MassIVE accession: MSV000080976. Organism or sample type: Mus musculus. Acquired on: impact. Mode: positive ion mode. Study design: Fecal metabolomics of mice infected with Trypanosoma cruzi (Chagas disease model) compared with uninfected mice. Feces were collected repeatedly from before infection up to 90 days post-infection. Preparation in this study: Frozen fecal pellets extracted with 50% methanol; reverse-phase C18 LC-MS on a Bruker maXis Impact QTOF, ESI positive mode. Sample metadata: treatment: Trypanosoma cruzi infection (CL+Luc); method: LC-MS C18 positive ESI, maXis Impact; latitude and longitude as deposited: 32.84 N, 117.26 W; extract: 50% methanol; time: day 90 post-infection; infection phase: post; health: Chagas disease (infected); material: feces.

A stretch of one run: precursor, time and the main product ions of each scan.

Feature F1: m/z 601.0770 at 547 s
m/z & abundance \\
87.0501 & 34 \\
89.0661 & 28 \\
115.0805 & 30 \\
117.0949 & 100 \\
133.0901 & 36 \\
157.1252 & 26 \\
175.1360 & 34 \\
177.1140 & 36 \\
233.1789 & 28 \\
349.1886 & 38 \\
389.2523 & 72 \\
407.2229 & 41 \\
447.2932 & 59 \\
465.2679 & 38 \\
505.3369 & 37 \\
523.3130 & 38 \\
563.3784 & 40 \\
581.3516 & 39 \\

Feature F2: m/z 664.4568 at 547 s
m/z & abundance \\
89.0648 & 33 \\
99.0848 & 32 \\
115.0818 & 32 \\
117.0952 & 100 \\
133.0897 & 51 \\
157.1255 & 67 \\
175.1361 & 76 \\
233.1777 & 36 \\
349.1822 & 35 \\
363.2020 & 38 \\
377.2163 & 32 \\
389.2533 & 43 \\
447.2907 & 44 \\
551.3430 & 30 \\
563.3787 & 36 \\
639.4021 & 29 \\
653.4112 & 30 \\
661.4200 & 64 \\

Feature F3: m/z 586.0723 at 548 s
m/z & abundance \\
87.0490 & 10 \\
115.0785 & 9 \\
117.0953 & 19 \\
133.0910 & 9 \\
157.1274 & 10 \\
175.1376 & 7 \\
288.1501 & 13 \\
299.1416 & 7 \\
301.1577 & 100 \\
302.1588 & 13 \\
305.1597 & 10 \\
363.2005 & 9 \\
389.2550 & 12 \\
421.2408 & 10 \\
447.2920 & 11 \\
479.2911 & 10 \\
505.3370 & 9 \\
537.3276 & 10 \\

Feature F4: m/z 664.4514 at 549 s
m/z & abundance \\
87.0480 & 35 \\
89.0648 & 57 \\
115.0810 & 36 \\
117.0946 & 99 \\
133.0894 & 68 \\
157.1256 & 37 \\
175.1372 & 68 \\
177.1173 & 82 \\
233.1773 & 44 \\
405.2477 & 40 \\
410.2654 & 38 \\
447.2964 & 37 \\
505.3345 & 42 \\
609.4168 & 42 \\
609.7482 & 50 \\
661.4216 & 100 \\
661.7504 & 48 \\
662.0889 & 38 \\

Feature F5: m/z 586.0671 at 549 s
m/z & abundance \\
115.0819 & 16 \\
117.0946 & 44 \\
157.1286 & 13 \\
175.1366 & 20 \\
233.1794 & 22 \\
288.1493 & 17 \\
299.1418 & 17 \\
301.1573 & 100 \\
302.1603 & 13 \\
313.2018 & 13 \\
363.1984 & 13 \\
389.2523 & 20 \\
421.2416 & 16 \\
447.2942 & 26 \\
479.2808 & 17 \\
505.3348 & 21 \\
563.3764 & 17 \\
584.3834 & 20 \\

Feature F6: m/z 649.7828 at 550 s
m/z & abundance \\
87.0496 & 53 \\
89.0650 & 45 \\
99.0851 & 42 \\
115.0793 & 62 \\
117.0957 & 100 \\
133.0898 & 86 \\
157.1254 & 62 \\
175.1376 & 80 \\
349.1891 & 40 \\
363.2030 & 40 \\
389.2526 & 63 \\
447.2586 & 43 \\
447.2950 & 45 \\
505.3239 & 44 \\
507.3193 & 42 \\
646.7407 & 56 \\
647.0779 & 73 \\
647.4269 & 49 \\

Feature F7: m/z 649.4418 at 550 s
m/z & abundance \\
89.0648 & 47 \\
99.0854 & 45 \\
108.0899 & 33 \\
115.0803 & 44 \\
117.0951 & 100 \\
133.0893 & 48 \\
157.1260 & 35 \\
175.1347 & 78 \\
177.1142 & 40 \\
233.1784 & 51 \\
389.2525 & 42 \\
391.2320 & 33 \\
405.2496 & 32 \\
447.2939 & 26 \\
639.3915 & 28 \\
646.7391 & 41 \\
647.0780 & 41 \\
647.4120 & 31 \\

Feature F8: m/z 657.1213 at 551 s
m/z & abundance \\
99.0860 & 13 \\
115.0801 & 15 \\
117.0955 & 28 \\
133.0899 & 27 \\
175.1371 & 24 \\
177.1161 & 11 \\
389.2543 & 13 \\
433.2682 & 12 \\
447.2993 & 13 \\
505.3399 & 15 \\
635.0850 & 11 \\
653.9187 & 12 \\
654.0883 & 85 \\
654.1741 & 23 \\
654.4233 & 100 \\
654.7580 & 52 \\
655.0916 & 35 \\
655.4333 & 12 \\

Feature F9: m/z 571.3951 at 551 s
m/z & abundance \\
99.0848 & 75 \\
115.0796 & 45 \\
117.0938 & 97 \\
157.1262 & 91 \\
175.1362 & 48 \\
233.1779 & 45 \\
261.1337 & 50 \\
319.1725 & 61 \\
331.2068 & 45 \\
371.2413 & 55 \\
377.2137 & 64 \\
389.2587 & 100 \\
435.2595 & 96 \\
447.2912 & 82 \\
493.2991 & 51 \\
505.3333 & 67 \\
551.3403 & 62 \\
563.3821 & 56 \\

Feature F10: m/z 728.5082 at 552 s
m/z & abundance \\
87.0483 & 1 \\
99.0847 & 1 \\
115.0795 & 1 \\
117.0951 & 2 \\
133.0896 & 1 \\
157.1270 & 1 \\
175.1366 & 2 \\
186.1268 & 1 \\
233.1796 & 1 \\
313.2020 & 1 \\
331.2077 & 1 \\
389.2514 & 1 \\
447.2950 & 2 \\
505.3333 & 2 \\
563.3754 & 1 \\
621.4189 & 1 \\
679.4603 & 1 \\
728.4993 & 100 \\

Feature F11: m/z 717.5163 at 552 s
m/z & abundance \\
99.0858 & 24 \\
115.0800 & 24 \\
117.0956 & 97 \\
157.1089 & 26 \\
157.1258 & 26 \\
175.1367 & 70 \\
233.1783 & 35 \\
313.2017 & 33 \\
331.2126 & 36 \\
371.2429 & 23 \\
389.2528 & 100 \\
447.2950 & 98 \\
505.3362 & 88 \\
506.3403 & 27 \\
563.3781 & 82 \\
564.3815 & 23 \\
621.4209 & 59 \\
679.4602 & 51 \\

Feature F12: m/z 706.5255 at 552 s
m/z & abundance \\
87.0489 & 36 \\
99.0849 & 36 \\
108.0904 & 45 \\
115.0799 & 26 \\
117.0954 & 57 \\
137.1109 & 13 \\
157.1259 & 48 \\
175.1366 & 56 \\
233.1783 & 22 \\
649.4271 & 34 \\
649.7639 & 37 \\
650.1019 & 15 \\
650.4362 & 13 \\
702.7883 & 25 \\
703.1213 & 100 \\
703.4550 & 97 \\
703.7892 & 44 \\
704.1223 & 16 \\

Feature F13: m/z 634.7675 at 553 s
m/z & abundance \\
87.0497 & 60 \\
99.0846 & 39 \\
117.0945 & 94 \\
133.0905 & 81 \\
157.1265 & 56 \\
175.1383 & 47 \\
177.1165 & 41 \\
233.1781 & 40 \\
389.2571 & 47 \\
447.2945 & 47 \\
505.3343 & 41 \\
567.3365 & 44 \\
625.3785 & 37 \\
631.9072 & 63 \\
632.0688 & 47 \\
632.1577 & 88 \\
632.4083 & 100 \\
633.1508 & 41 \\

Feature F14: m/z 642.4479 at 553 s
m/z & abundance \\
87.0496 & 20 \\
89.0651 & 13 \\
99.0850 & 15 \\
115.0803 & 18 \\
117.0949 & 39 \\
133.0895 & 15 \\
157.1252 & 13 \\
175.1368 & 24 \\
177.1151 & 15 \\
389.2497 & 14 \\
393.2100 & 13 \\
411.2448 & 14 \\
447.2933 & 26 \\
505.3300 & 18 \\
639.4125 & 100 \\
639.7480 & 80 \\
640.0801 & 59 \\
640.4178 & 32 \\

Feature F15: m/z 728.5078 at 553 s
m/z & abundance \\
99.0849 & 1 \\
115.0795 & 1 \\
117.0957 & 2 \\
133.0901 & 1 \\
157.1263 & 1 \\
175.1357 & 1 \\
186.1285 & 1 \\
313.1989 & 1 \\
331.2124 & 1 \\
389.2511 & 1 \\
447.2939 & 2 \\
505.3351 & 1 \\
563.3746 & 1 \\
621.4209 & 1 \\
673.4390 & 1 \\
679.4646 & 1 \\
726.7897 & 1 \\
728.4989 & 100 \\

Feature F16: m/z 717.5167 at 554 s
m/z & abundance \\
115.0798 & 25 \\
117.0953 & 74 \\
157.1082 & 30 \\
157.1253 & 24 \\
175.1365 & 61 \\
186.1285 & 25 \\
233.1770 & 32 \\
313.2014 & 33 \\
331.2126 & 29 \\
389.2531 & 79 \\
447.2959 & 100 \\
448.2971 & 21 \\
505.3366 & 85 \\
563.3787 & 72 \\
621.4172 & 51 \\
679.4597 & 43 \\
713.8115 & 29 \\
714.1417 & 32 \\

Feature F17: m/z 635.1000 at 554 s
m/z & abundance \\
87.0489 & 36 \\
99.0851 & 33 \\
115.0806 & 34 \\
117.0949 & 100 \\
133.0895 & 37 \\
157.1255 & 40 \\
175.1364 & 64 \\
349.1843 & 33 \\
389.2525 & 41 \\
447.2924 & 48 \\
505.3326 & 33 \\
563.3770 & 31 \\
625.3805 & 40 \\
631.9039 & 50 \\
632.1584 & 92 \\
632.4104 & 98 \\
632.6555 & 38 \\
633.1569 & 35 \\

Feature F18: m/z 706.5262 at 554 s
m/z & abundance \\
87.0489 & 41 \\
89.0643 & 16 \\
99.0850 & 42 \\
108.0906 & 48 \\
115.0790 & 37 \\
117.0949 & 88 \\
133.0899 & 23 \\
137.1110 & 18 \\
157.1261 & 55 \\
175.1367 & 58 \\
233.1774 & 34 \\
649.4299 & 45 \\
649.7637 & 48 \\
650.0986 & 25 \\
702.7877 & 26 \\
703.1246 & 100 \\
703.4544 & 71 \\
703.7905 & 47 \\

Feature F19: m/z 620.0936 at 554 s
m/z & abundance \\
87.0479 & 57 \\
89.0641 & 23 \\
99.0844 & 26 \\
108.0899 & 27 \\
115.0802 & 22 \\
117.0966 & 100 \\
133.0909 & 53 \\
157.1272 & 26 \\
175.1366 & 49 \\
177.1160 & 35 \\
233.1779 & 26 \\
349.1862 & 43 \\
389.2515 & 24 \\
447.2967 & 24 \\
465.2687 & 28 \\
540.0065 & 54 \\
565.3577 & 23 \\
617.3948 & 29 \\

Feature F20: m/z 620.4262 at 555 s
m/z & abundance \\
87.0499 & 94 \\
89.0647 & 58 \\
99.0848 & 59 \\
108.0904 & 37 \\
117.0944 & 100 \\
133.0902 & 41 \\
157.1271 & 39 \\
175.1372 & 80 \\
233.1787 & 47 \\
349.1872 & 50 \\
389.2553 & 66 \\
447.2936 & 39 \\
477.9945 & 36 \\
505.3342 & 49 \\
523.3096 & 44 \\
540.0059 & 96 \\
558.0135 & 38 \\
581.3533 & 54 \\

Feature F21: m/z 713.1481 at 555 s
m/z & abundance \\
87.0493 & 36 \\
99.0857 & 34 \\
115.0796 & 100 \\
117.0953 & 80 \\
133.0902 & 64 \\
157.1254 & 56 \\
175.1367 & 59 \\
233.1769 & 41 \\
313.1997 & 33 \\
331.2119 & 32 \\
387.2374 & 31 \\
389.2514 & 71 \\
447.2949 & 70 \\
505.3328 & 76 \\
563.3774 & 70 \\
621.4175 & 44 \\
659.0950 & 34 \\
679.4638 & 52 \\

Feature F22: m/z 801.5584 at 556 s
m/z & abundance \\
99.0849 & 1 \\
115.0809 & 1 \\
117.0955 & 3 \\
157.1260 & 2 \\
175.1366 & 2 \\
233.1775 & 1 \\
389.2512 & 1 \\
419.2622 & 1 \\
447.2917 & 1 \\
477.3077 & 1 \\
535.3471 & 1 \\
563.3754 & 1 \\
593.3842 & 1 \\
651.4299 & 1 \\
742.1508 & 1 \\
742.4927 & 1 \\
742.8284 & 1 \\
801.5472 & 100 \\

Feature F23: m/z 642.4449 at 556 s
m/z & abundance \\
87.0486 & 32 \\
117.0944 & 71 \\
133.0888 & 30 \\
157.1284 & 32 \\
175.1369 & 52 \\
313.2035 & 36 \\
389.2495 & 46 \\
393.2128 & 56 \\
447.2891 & 78 \\
505.3341 & 44 \\
563.3749 & 34 \\
620.0757 & 52 \\
620.4119 & 53 \\
621.4184 & 35 \\
639.4145 & 98 \\
639.7472 & 100 \\
640.0809 & 47 \\
640.4135 & 32 \\

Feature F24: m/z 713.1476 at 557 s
m/z & abundance \\
89.0653 & 2 \\
99.0861 & 1 \\
115.0793 & 3 \\
117.0956 & 4 \\
133.0900 & 3 \\
157.1261 & 2 \\
175.1354 & 3 \\
177.1156 & 2 \\
233.1791 & 2 \\
389.2534 & 3 \\
445.2796 & 2 \\
447.2958 & 3 \\
505.3312 & 2 \\
563.3746 & 2 \\
621.4155 & 3 \\
658.7634 & 2 \\
659.0936 & 2 \\
713.1382 & 100 \\

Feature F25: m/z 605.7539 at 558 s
m/z & abundance \\
87.0492 & 79 \\
99.0857 & 60 \\
115.0797 & 51 \\
117.0950 & 99 \\
133.0900 & 60 \\
157.1250 & 69 \\
175.1360 & 100 \\
233.1758 & 53 \\
363.2009 & 54 \\
371.2417 & 48 \\
389.2506 & 76 \\
421.2438 & 100 \\
447.2944 & 84 \\
479.2863 & 74 \\
505.3397 & 65 \\
537.3248 & 87 \\
595.3708 & 66 \\
603.4157 & 49 \\

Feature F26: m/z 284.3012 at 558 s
m/z & abundance \\
70.0717 & 7 \\
84.0845 & 19 \\
98.1021 & 5 \\
152.0195 & 9 \\
266.2853 & 13 \\
284.2979 & 100 \\

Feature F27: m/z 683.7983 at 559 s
m/z & abundance \\
87.0489 & 58 \\
89.0639 & 27 \\
99.0861 & 37 \\
115.0800 & 34 \\
117.0957 & 71 \\
133.0894 & 100 \\
175.1360 & 53 \\
177.1149 & 42 \\
233.1788 & 29 \\
391.2318 & 29 \\
405.2489 & 32 \\
417.2626 & 29 \\
447.2875 & 35 \\
449.2792 & 37 \\
628.7641 & 32 \\
680.7596 & 41 \\
681.0999 & 41 \\
681.4417 & 53 \\

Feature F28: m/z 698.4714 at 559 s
m/z & abundance \\
87.0503 & 1 \\
89.0648 & 1 \\
99.0849 & 1 \\
117.0953 & 3 \\
133.0913 & 1 \\
175.1368 & 2 \\
349.1874 & 1 \\
389.2532 & 1 \\
393.2103 & 1 \\
447.2855 & 1 \\
525.2944 & 1 \\
549.3577 & 1 \\
644.0928 & 1 \\
644.4243 & 1 \\
683.4501 & 1 \\
695.4691 & 1 \\
695.7266 & 1 \\
698.4623 & 100 \\

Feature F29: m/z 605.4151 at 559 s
m/z & abundance \\
87.0481 & 52 \\
108.0909 & 43 \\
115.0795 & 44 \\
117.0947 & 100 \\
133.0904 & 45 \\
157.1256 & 40 \\
175.1363 & 64 \\
233.1772 & 45 \\
313.2032 & 40 \\
331.2148 & 38 \\
363.2022 & 36 \\
389.2545 & 91 \\
421.2447 & 40 \\
447.2948 & 78 \\
505.3378 & 62 \\
537.3229 & 43 \\
563.3770 & 43 \\
595.3660 & 48 \\

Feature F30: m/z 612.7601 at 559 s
m/z & abundance \\
117.0949 & 70 \\
133.0902 & 37 \\
175.1360 & 37 \\
313.1998 & 27 \\
363.2006 & 33 \\
389.2524 & 49 \\
396.2431 & 25 \\
425.2628 & 34 \\
447.2919 & 63 \\
454.2874 & 37 \\
479.2839 & 23 \\
483.3105 & 24 \\
505.3359 & 41 \\
563.3813 & 29 \\
610.0620 & 47 \\
610.1455 & 71 \\
610.3977 & 100 \\
610.7369 & 49 \\

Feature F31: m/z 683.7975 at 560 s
m/z & abundance \\
87.0491 & 69 \\
89.0646 & 46 \\
99.0856 & 53 \\
115.0805 & 55 \\
117.0953 & 100 \\
133.0922 & 76 \\
144.0816 & 34 \\
151.0898 & 29 \\
157.1268 & 53 \\
175.1346 & 60 \\
177.1171 & 51 \\
447.2922 & 34 \\
628.7607 & 51 \\
629.0954 & 32 \\
629.4224 & 30 \\
653.4095 & 32 \\
680.7654 & 29 \\
681.4383 & 59 \\

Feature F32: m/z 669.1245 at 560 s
m/z & abundance \\
87.0486 & 50 \\
89.0654 & 58 \\
99.0847 & 51 \\
115.0798 & 45 \\
117.0951 & 100 \\
133.0900 & 76 \\
157.1257 & 51 \\
175.1351 & 60 \\
177.1181 & 39 \\
319.1747 & 37 \\
435.2591 & 35 \\
449.2751 & 38 \\
505.3385 & 38 \\
523.3130 & 37 \\
666.0910 & 45 \\
666.4313 & 67 \\
666.7560 & 36 \\
667.4233 & 57 \\

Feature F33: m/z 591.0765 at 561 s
m/z & abundance \\
87.0498 & 50 \\
99.0841 & 59 \\
115.0810 & 43 \\
117.0953 & 100 \\
133.0900 & 47 \\
157.1255 & 70 \\
175.1366 & 63 \\
233.1774 & 55 \\
319.1740 & 51 \\
377.2165 & 47 \\
389.2539 & 50 \\
435.2591 & 48 \\
447.2950 & 75 \\
493.3000 & 68 \\
505.3371 & 57 \\
551.3431 & 57 \\
588.1359 & 50 \\
588.3815 & 49 \\

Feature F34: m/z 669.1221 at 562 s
m/z & abundance \\
87.0491 & 59 \\
89.0648 & 62 \\
99.0849 & 57 \\
115.0797 & 56 \\
117.0952 & 100 \\
133.0897 & 78 \\
157.1278 & 60 \\
175.1381 & 74 \\
177.1174 & 52 \\
233.1782 & 45 \\
389.2550 & 48 \\
393.2112 & 45 \\
437.2365 & 45 \\
495.2839 & 36 \\
505.3334 & 36 \\
666.0844 & 36 \\
666.4202 & 36 \\
667.4253 & 40 \\

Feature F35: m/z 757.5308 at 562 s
m/z & abundance \\
99.0854 & 1 \\
108.0898 & 1 \\
115.0799 & 1 \\
117.0953 & 3 \\
133.0899 & 1 \\
157.1257 & 1 \\
175.1368 & 2 \\
233.1785 & 1 \\
389.2512 & 1 \\
447.2937 & 2 \\
505.3371 & 2 \\
563.3765 & 2 \\
621.4193 & 1 \\
679.4618 & 1 \\
698.1285 & 1 \\
698.4617 & 2 \\
698.7958 & 1 \\
757.5216 & 100 \\

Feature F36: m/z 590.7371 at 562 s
m/z & abundance \\
99.0841 & 42 \\
108.0904 & 31 \\
115.0817 & 39 \\
117.0951 & 100 \\
175.1376 & 78 \\
313.2022 & 32 \\
319.1787 & 37 \\
377.2145 & 39 \\
389.2530 & 72 \\
435.2572 & 42 \\
447.2931 & 80 \\
493.3013 & 62 \\
505.3378 & 55 \\
551.3403 & 53 \\
563.3799 & 55 \\
587.8798 & 30 \\
588.1332 & 75 \\
588.3883 & 29 \\

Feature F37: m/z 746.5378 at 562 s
m/z & abundance \\
117.0950 & 75 \\
157.1076 & 33 \\
157.1240 & 25 \\
175.1364 & 53 \\
186.1286 & 33 \\
233.1783 & 32 \\
313.2024 & 30 \\
331.2123 & 28 \\
389.2530 & 100 \\
447.2953 & 96 \\
505.3368 & 80 \\
506.3412 & 29 \\
563.3779 & 75 \\
564.3843 & 22 \\
621.4192 & 61 \\
622.4221 & 25 \\
679.4587 & 54 \\
737.5029 & 40 \\

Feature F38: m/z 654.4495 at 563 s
m/z & abundance \\
87.0484 & 51 \\
89.0641 & 37 \\
99.0860 & 45 \\
115.0789 & 46 \\
117.0948 & 100 \\
133.0910 & 53 \\
157.1255 & 31 \\
175.1380 & 52 \\
177.1164 & 33 \\
333.1895 & 34 \\
389.2551 & 41 \\
391.2329 & 37 \\
447.2936 & 38 \\
449.2779 & 36 \\
563.3809 & 31 \\
637.4152 & 29 \\
651.4280 & 47 \\
651.7504 & 45 \\

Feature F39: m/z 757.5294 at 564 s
m/z & abundance \\
99.0844 & 1 \\
117.0952 & 1 \\
157.1086 & 1 \\
157.1259 & 1 \\
175.1364 & 1 \\
186.1272 & 1 \\
233.1788 & 1 \\
389.2517 & 1 \\
447.2944 & 2 \\
505.3374 & 2 \\
563.3771 & 1 \\
564.3815 & 1 \\
621.4218 & 1 \\
679.4575 & 1 \\
698.1291 & 1 \\
698.4639 & 1 \\
737.5029 & 1 \\
757.5207 & 100 \\

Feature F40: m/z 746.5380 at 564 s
m/z & abundance \\
99.0853 & 24 \\
115.0797 & 28 \\
117.0950 & 66 \\
157.1083 & 27 \\
157.1252 & 32 \\
175.1365 & 60 \\
186.1282 & 29 \\
233.1779 & 29 \\
313.2007 & 26 \\
331.2126 & 33 \\
389.2518 & 87 \\
447.2942 & 100 \\
448.2971 & 25 \\
505.3360 & 92 \\
563.3755 & 69 \\
621.4187 & 66 \\
679.4615 & 53 \\
737.5042 & 38 \\

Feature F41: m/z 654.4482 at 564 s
m/z & abundance \\
87.0480 & 33 \\
89.0648 & 34 \\
99.0843 & 30 \\
108.0895 & 27 \\
115.0785 & 30 \\
117.0951 & 100 \\
133.0899 & 64 \\
157.1260 & 35 \\
175.1367 & 54 \\
177.1166 & 35 \\
389.2530 & 28 \\
393.2120 & 40 \\
407.2306 & 27 \\
447.2940 & 38 \\
505.3288 & 32 \\
563.3704 & 27 \\
567.3353 & 26 \\
625.3712 & 33 \\

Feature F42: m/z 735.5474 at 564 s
m/z & abundance \\
87.0483 & 7 \\
99.0847 & 7 \\
108.0904 & 8 \\
115.0791 & 7 \\
117.0952 & 15 \\
133.0895 & 3 \\
137.1113 & 4 \\
157.1264 & 6 \\
175.1357 & 13 \\
233.1792 & 5 \\
683.4507 & 5 \\
683.7827 & 3 \\
732.1501 & 65 \\
732.4856 & 100 \\
732.8196 & 65 \\
733.1527 & 36 \\
733.4894 & 12 \\
733.8222 & 5 \\

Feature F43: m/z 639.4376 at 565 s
m/z & abundance \\
87.0486 & 61 \\
89.0643 & 41 \\
99.0840 & 34 \\
108.0903 & 46 \\
115.0796 & 56 \\
117.0950 & 99 \\
133.0894 & 68 \\
157.1266 & 41 \\
175.1361 & 100 \\
177.1143 & 37 \\
233.1772 & 41 \\
349.1832 & 38 \\
389.2509 & 33 \\
447.2929 & 34 \\
505.3342 & 38 \\
635.9144 & 52 \\
636.1637 & 67 \\
637.4200 & 42 \\

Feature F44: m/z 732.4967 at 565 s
m/z & abundance \\
87.0485 & 40 \\
89.0645 & 13 \\
99.0848 & 43 \\
108.0903 & 58 \\
115.0797 & 46 \\
117.0951 & 100 \\
133.0912 & 29 \\
137.1107 & 30 \\
157.1260 & 50 \\
175.1364 & 71 \\
177.1153 & 17 \\
233.1780 & 33 \\
554.5108 & 20 \\
673.1253 & 13 \\
678.1067 & 14 \\
678.4373 & 17 \\
728.9990 & 41 \\
729.5011 & 27 \\

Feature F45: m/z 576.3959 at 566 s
m/z & abundance \\
87.0490 & 61 \\
115.0805 & 58 \\
117.0961 & 100 \\
175.1355 & 70 \\
233.1770 & 49 \\
313.2036 & 35 \\
333.1907 & 40 \\
371.2418 & 43 \\
380.2487 & 33 \\
389.2541 & 48 \\
391.2321 & 43 \\
405.2433 & 37 \\
445.2735 & 33 \\
447.2955 & 87 \\
449.2816 & 35 \\
503.3144 & 30 \\
505.3358 & 73 \\
563.3781 & 52 \\

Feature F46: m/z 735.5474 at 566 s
m/z & abundance \\
87.0489 & 3 \\
99.0854 & 2 \\
108.0907 & 4 \\
115.0799 & 2 \\
117.0947 & 5 \\
157.1264 & 3 \\
175.1365 & 6 \\
233.1774 & 2 \\
683.4524 & 2 \\
732.1501 & 67 \\
732.4845 & 100 \\
732.8188 & 65 \\
733.1541 & 33 \\
733.4867 & 16 \\
733.8220 & 4 \\

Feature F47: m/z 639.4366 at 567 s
m/z & abundance \\
87.0484 & 67 \\
89.0640 & 47 \\
108.0905 & 54 \\
115.0786 & 61 \\
117.0952 & 100 \\
133.0899 & 61 \\
157.1261 & 47 \\
175.1358 & 81 \\
349.1850 & 77 \\
389.2522 & 49 \\
407.2269 & 54 \\
447.2989 & 73 \\
465.2682 & 39 \\
505.3341 & 47 \\
523.3099 & 57 \\
563.3757 & 48 \\
581.3500 & 37 \\
635.9128 & 65 \\

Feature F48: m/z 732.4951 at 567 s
m/z & abundance \\
87.0484 & 3 \\
99.0849 & 2 \\
108.0905 & 2 \\
115.0790 & 3 \\
117.0955 & 4 \\
133.0906 & 2 \\
157.1258 & 2 \\
175.1368 & 4 \\
177.1169 & 2 \\
233.1772 & 2 \\
637.4141 & 1 \\
678.1115 & 2 \\
678.4455 & 2 \\
678.7763 & 1 \\
717.8088 & 1 \\
728.9967 & 2 \\
729.5018 & 2 \\
732.4843 & 100 \\

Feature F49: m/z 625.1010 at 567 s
m/z & abundance \\
87.0486 & 7 \\
99.0845 & 8 \\
108.0899 & 9 \\
115.0790 & 8 \\
117.0944 & 16 \\
133.0905 & 7 \\
157.1270 & 9 \\
175.1353 & 12 \\
233.1768 & 6 \\
363.2029 & 7 \\
389.2500 & 9 \\
447.2910 & 7 \\
505.3362 & 6 \\
537.3282 & 6 \\
540.0092 & 10 \\
595.3632 & 8 \\
622.0285 & 100 \\
623.0333 & 17 \\

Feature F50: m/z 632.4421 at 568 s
m/z & abundance \\
87.0485 & 30 \\
89.0644 & 38 \\
115.0785 & 36 \\
117.0951 & 100 \\
133.0897 & 60 \\
157.1271 & 30 \\
175.1378 & 61 \\
363.2010 & 31 \\
389.2516 & 67 \\
425.2638 & 32 \\
447.2950 & 54 \\
454.2862 & 29 \\
505.3373 & 36 \\
563.3751 & 38 \\
629.4116 & 81 \\
629.7440 & 91 \\
630.0779 & 68 \\
630.4116 & 34 \\

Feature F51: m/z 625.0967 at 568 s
m/z & abundance \\
87.0485 & 10 \\
99.0856 & 11 \\
115.0798 & 8 \\
117.0956 & 20 \\
133.0895 & 10 \\
157.1267 & 8 \\
175.1366 & 13 \\
233.1774 & 7 \\
389.2524 & 12 \\
421.2444 & 9 \\
447.2939 & 12 \\
479.2821 & 10 \\
505.3297 & 10 \\
537.3262 & 10 \\
540.0066 & 10 \\
595.3648 & 10 \\
622.0301 & 100 \\
623.0307 & 18 \\

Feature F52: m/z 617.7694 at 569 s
m/z & abundance \\
87.0495 & 44 \\
99.0858 & 29 \\
115.0805 & 38 \\
117.0952 & 87 \\
133.0905 & 45 \\
157.1267 & 34 \\
175.1366 & 51 \\
177.1158 & 32 \\
377.2165 & 39 \\
389.2530 & 46 \\
403.2519 & 38 \\
433.2790 & 33 \\
447.2958 & 64 \\
505.3334 & 30 \\
614.7331 & 90 \\
615.0673 & 100 \\
615.4025 & 71 \\
615.7362 & 43 \\

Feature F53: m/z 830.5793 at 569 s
m/z & abundance \\
117.0950 & 2 \\
157.1069 & 1 \\
157.1266 & 1 \\
175.1356 & 2 \\
186.1257 & 1 \\
233.1793 & 1 \\
389.2539 & 1 \\
447.2951 & 1 \\
505.3353 & 1 \\
535.3483 & 1 \\
563.3741 & 1 \\
621.4164 & 1 \\
651.4202 & 1 \\
717.4740 & 1 \\
717.8085 & 1 \\
776.5182 & 1 \\
810.5316 & 1 \\
830.5691 & 100 \\

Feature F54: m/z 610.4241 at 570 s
m/z & abundance \\
87.0493 & 51 \\
89.0652 & 39 \\
99.0848 & 59 \\
108.0915 & 48 \\
115.0808 & 43 \\
117.0956 & 100 \\
133.0900 & 42 \\
157.1263 & 67 \\
175.1376 & 73 \\
313.2002 & 38 \\
319.1774 & 37 \\
377.2177 & 41 \\
389.2544 & 60 \\
435.2594 & 50 \\
447.2953 & 71 \\
493.3009 & 50 \\
505.3365 & 41 \\
563.3776 & 48 \\

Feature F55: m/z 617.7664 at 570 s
m/z & abundance \\
87.0484 & 41 \\
117.0955 & 94 \\
133.0902 & 79 \\
175.1370 & 82 \\
313.2011 & 45 \\
377.2185 & 48 \\
389.2520 & 100 \\
403.2527 & 52 \\
409.2719 & 42 \\
432.2741 & 53 \\
447.2956 & 85 \\
461.2958 & 57 \\
490.3148 & 55 \\
505.3399 & 46 \\
519.3342 & 42 \\
614.7321 & 72 \\
615.0710 & 70 \\
615.4056 & 61 \\

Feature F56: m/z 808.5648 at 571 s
m/z & abundance \\
117.0950 & 2 \\
157.1255 & 1 \\
175.1377 & 1 \\
233.1770 & 1 \\
375.2396 & 1 \\
389.2538 & 1 \\
433.2794 & 1 \\
447.2972 & 1 \\
491.3186 & 1 \\
505.3375 & 1 \\
549.3614 & 1 \\
563.3782 & 1 \\
607.4090 & 1 \\
621.4222 & 1 \\
665.4461 & 1 \\
679.4653 & 1 \\
723.4811 & 1 \\
808.5561 & 100 \\

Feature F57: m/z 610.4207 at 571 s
m/z & abundance \\
87.0484 & 63 \\
99.0846 & 46 \\
108.0896 & 41 \\
115.0796 & 63 \\
117.0947 & 83 \\
133.0891 & 45 \\
157.1262 & 69 \\
175.1363 & 100 \\
313.2011 & 43 \\
377.2183 & 54 \\
389.2525 & 70 \\
391.2350 & 39 \\
435.2597 & 59 \\
447.2950 & 83 \\
493.2995 & 68 \\
505.3346 & 82 \\
551.3422 & 44 \\
563.3788 & 65 \\

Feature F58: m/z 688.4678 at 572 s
m/z & abundance \\
87.0489 & 1 \\
89.0642 & 1 \\
99.0842 & 1 \\
115.0800 & 1 \\
117.0960 & 2 \\
133.0900 & 1 \\
157.1253 & 1 \\
175.1363 & 2 \\
177.1159 & 1 \\
233.1808 & 1 \\
333.1916 & 1 \\
405.2463 & 1 \\
419.2649 & 1 \\
435.2564 & 1 \\
447.2945 & 1 \\
449.2745 & 1 \\
685.4377 & 1 \\
688.4587 & 100 \\

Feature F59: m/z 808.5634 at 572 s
m/z & abundance \\
99.0843 & 1 \\
117.0943 & 2 \\
175.1383 & 1 \\
186.1274 & 1 \\
233.1786 & 1 \\
389.2502 & 1 \\
447.2941 & 1 \\
491.3207 & 1 \\
505.3368 & 1 \\
563.3790 & 1 \\
607.3981 & 1 \\
621.4199 & 1 \\
665.4446 & 1 \\
723.4841 & 1 \\
781.5244 & 1 \\
805.1884 & 1 \\
805.5253 & 1 \\
808.5551 & 100 \\

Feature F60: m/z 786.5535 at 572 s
m/z & abundance \\
99.0838 & 37 \\
108.0906 & 53 \\
115.0791 & 43 \\
117.0947 & 98 \\
157.1254 & 58 \\
175.1362 & 100 \\
186.1268 & 38 \\
233.1775 & 52 \\
389.2528 & 64 \\
447.2957 & 76 \\
505.3355 & 73 \\
563.3765 & 69 \\
621.4182 & 57 \\
679.4616 & 55 \\
732.1484 & 59 \\
732.4852 & 46 \\
732.8172 & 39 \\
737.5002 & 49 \\

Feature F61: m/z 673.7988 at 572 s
m/z & abundance \\
87.0493 & 33 \\
89.0646 & 37 \\
99.0845 & 28 \\
115.0792 & 34 \\
117.0956 & 69 \\
133.0903 & 57 \\
157.1259 & 38 \\
175.1361 & 36 \\
177.1160 & 28 \\
233.1795 & 26 \\
377.2199 & 26 \\
391.2360 & 30 \\
493.2995 & 25 \\
609.3882 & 25 \\
671.0931 & 23 \\
671.4385 & 23 \\
671.9337 & 73 \\
672.1859 & 100 \\

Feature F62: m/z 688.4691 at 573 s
m/z & abundance \\
87.0488 & 38 \\
89.0652 & 28 \\
99.0857 & 52 \\
115.0787 & 37 \\
117.0951 & 100 \\
133.0899 & 57 \\
157.1265 & 42 \\
175.1377 & 72 \\
177.1158 & 27 \\
233.1777 & 30 \\
355.0712 & 47 \\
359.0294 & 31 \\
389.2526 & 28 \\
393.2119 & 26 \\
433.2795 & 27 \\
495.2782 & 31 \\
563.3754 & 26 \\
625.3775 & 25 \\

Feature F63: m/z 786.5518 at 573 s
m/z & abundance \\
115.0795 & 1 \\
117.0954 & 1 \\
157.1093 & 1 \\
157.1252 & 1 \\
175.1369 & 2 \\
186.1278 & 1 \\
233.1776 & 1 \\
389.2543 & 1 \\
447.2942 & 2 \\
505.3340 & 1 \\
563.3785 & 1 \\
621.4200 & 1 \\
679.4610 & 1 \\
732.4860 & 1 \\
737.5031 & 1 \\
766.5026 & 1 \\
786.5413 & 100 \\

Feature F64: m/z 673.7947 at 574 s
m/z & abundance \\
87.0483 & 57 \\
89.0646 & 31 \\
99.0852 & 46 \\
115.0797 & 42 \\
117.0943 & 87 \\
133.0893 & 82 \\
157.1275 & 42 \\
175.1358 & 74 \\
177.1177 & 40 \\
233.1779 & 31 \\
389.2532 & 34 \\
419.2623 & 29 \\
447.2961 & 40 \\
463.2894 & 30 \\
505.3364 & 34 \\
651.4302 & 28 \\
671.9327 & 96 \\
672.1835 & 100 \\

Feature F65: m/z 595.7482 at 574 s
m/z & abundance \\
87.0490 & 37 \\
99.0850 & 34 \\
108.0900 & 46 \\
115.0792 & 46 \\
117.0955 & 100 \\
157.1255 & 42 \\
175.1351 & 61 \\
233.1790 & 41 \\
313.2025 & 34 \\
333.1909 & 44 \\
389.2527 & 66 \\
391.2326 & 47 \\
447.2930 & 73 \\
449.2734 & 62 \\
505.3343 & 61 \\
507.3155 & 41 \\
563.3773 & 37 \\
565.3613 & 33 \\

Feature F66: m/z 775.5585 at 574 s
m/z & abundance \\
99.0848 & 23 \\
115.0800 & 23 \\
117.0954 & 77 \\
157.1080 & 30 \\
157.1252 & 28 \\
175.1364 & 55 \\
186.1285 & 27 \\
233.1774 & 35 \\
313.2022 & 25 \\
331.2117 & 33 \\
389.2542 & 81 \\
447.2953 & 100 \\
448.2973 & 25 \\
505.3360 & 82 \\
563.3775 & 72 \\
621.4206 & 68 \\
679.4614 & 61 \\
737.5038 & 43 \\

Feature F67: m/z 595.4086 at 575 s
m/z & abundance \\
87.0491 & 63 \\
99.0849 & 33 \\
108.0896 & 38 \\
117.0956 & 100 \\
157.1253 & 60 \\
175.1361 & 67 \\
186.1290 & 38 \\
333.1901 & 44 \\
371.2432 & 42 \\
389.2542 & 85 \\
391.2339 & 79 \\
405.2502 & 37 \\
447.2942 & 85 \\
448.3018 & 34 \\
449.2762 & 42 \\
505.3363 & 71 \\
507.3146 & 39 \\
563.3767 & 59 \\

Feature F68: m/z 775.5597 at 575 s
m/z & abundance \\
99.0847 & 25 \\
117.0954 & 75 \\
157.1077 & 27 \\
157.1257 & 32 \\
175.1369 & 60 \\
186.1281 & 24 \\
233.1783 & 29 \\
313.2023 & 25 \\
331.2117 & 28 \\
389.2541 & 77 \\
447.2950 & 100 \\
505.3362 & 77 \\
506.3403 & 24 \\
563.3785 & 73 \\
621.4202 & 67 \\
679.4636 & 52 \\
680.4625 & 24 \\
737.5032 & 45 \\

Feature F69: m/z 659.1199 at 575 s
m/z & abundance \\
87.0488 & 41 \\
89.0640 & 34 \\
99.0850 & 62 \\
108.0908 & 51 \\
115.0789 & 52 \\
117.0960 & 100 \\
133.0898 & 63 \\
157.1259 & 55 \\
175.1371 & 71 \\
177.1172 & 35 \\
233.1782 & 47 \\
389.2523 & 43 \\
391.2354 & 47 \\
419.2621 & 39 \\
447.2969 & 36 \\
463.2878 & 34 \\
477.3061 & 40 \\
505.3363 & 35 \\

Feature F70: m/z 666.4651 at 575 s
m/z & abundance \\
115.0802 & 38 \\
117.0953 & 72 \\
133.0907 & 61 \\
157.1266 & 25 \\
175.1367 & 50 \\
177.1161 & 29 \\
349.1872 & 32 \\
375.2383 & 26 \\
389.2450 & 33 \\
425.2662 & 27 \\
447.2866 & 58 \\
476.2986 & 27 \\
505.3289 & 31 \\
563.3729 & 34 \\
663.4367 & 100 \\
663.7667 & 81 \\
664.1001 & 56 \\
664.4373 & 35 \\

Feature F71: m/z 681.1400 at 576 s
m/z & abundance \\
117.0950 & 100 \\
133.0902 & 57 \\
157.1261 & 42 \\
175.1363 & 69 \\
389.2477 & 64 \\
393.2114 & 67 \\
411.2498 & 45 \\
440.2705 & 46 \\
447.2958 & 86 \\
505.3336 & 56 \\
563.3791 & 49 \\
658.7754 & 74 \\
659.1104 & 97 \\
659.4394 & 45 \\
678.1015 & 60 \\
678.4458 & 57 \\
679.1136 & 52 \\
679.4541 & 66 \\

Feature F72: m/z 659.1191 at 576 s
m/z & abundance \\
87.0488 & 63 \\
89.0649 & 38 \\
99.0844 & 48 \\
115.0796 & 54 \\
117.0952 & 100 \\
133.0895 & 52 \\
157.1263 & 39 \\
175.1371 & 66 \\
177.1185 & 43 \\
363.2014 & 34 \\
389.2538 & 41 \\
407.2262 & 31 \\
419.2649 & 32 \\
447.2949 & 51 \\
505.3349 & 36 \\
523.3104 & 34 \\
581.3527 & 40 \\
639.3911 & 42 \\

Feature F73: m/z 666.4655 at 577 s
m/z & abundance \\
99.0851 & 43 \\
115.0796 & 46 \\
117.0953 & 96 \\
133.0905 & 60 \\
175.1365 & 79 \\
349.1870 & 51 \\
389.2484 & 68 \\
407.2267 & 48 \\
418.2560 & 64 \\
447.2855 & 100 \\
505.3334 & 82 \\
563.3716 & 59 \\
621.4209 & 47 \\
644.4316 & 44 \\
663.4368 & 88 \\
663.7681 & 69 \\
664.1020 & 74 \\
664.4378 & 41 \\

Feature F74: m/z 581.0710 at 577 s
m/z & abundance \\
87.0485 & 38 \\
99.0846 & 31 \\
108.0902 & 60 \\
115.0788 & 36 \\
117.0949 & 100 \\
157.1072 & 29 \\
157.1266 & 53 \\
175.1357 & 49 \\
233.1782 & 34 \\
331.2079 & 34 \\
347.2055 & 28 \\
389.2512 & 57 \\
405.2470 & 50 \\
429.2800 & 33 \\
447.2945 & 84 \\
463.2888 & 40 \\
505.3377 & 73 \\
563.3722 & 50 \\
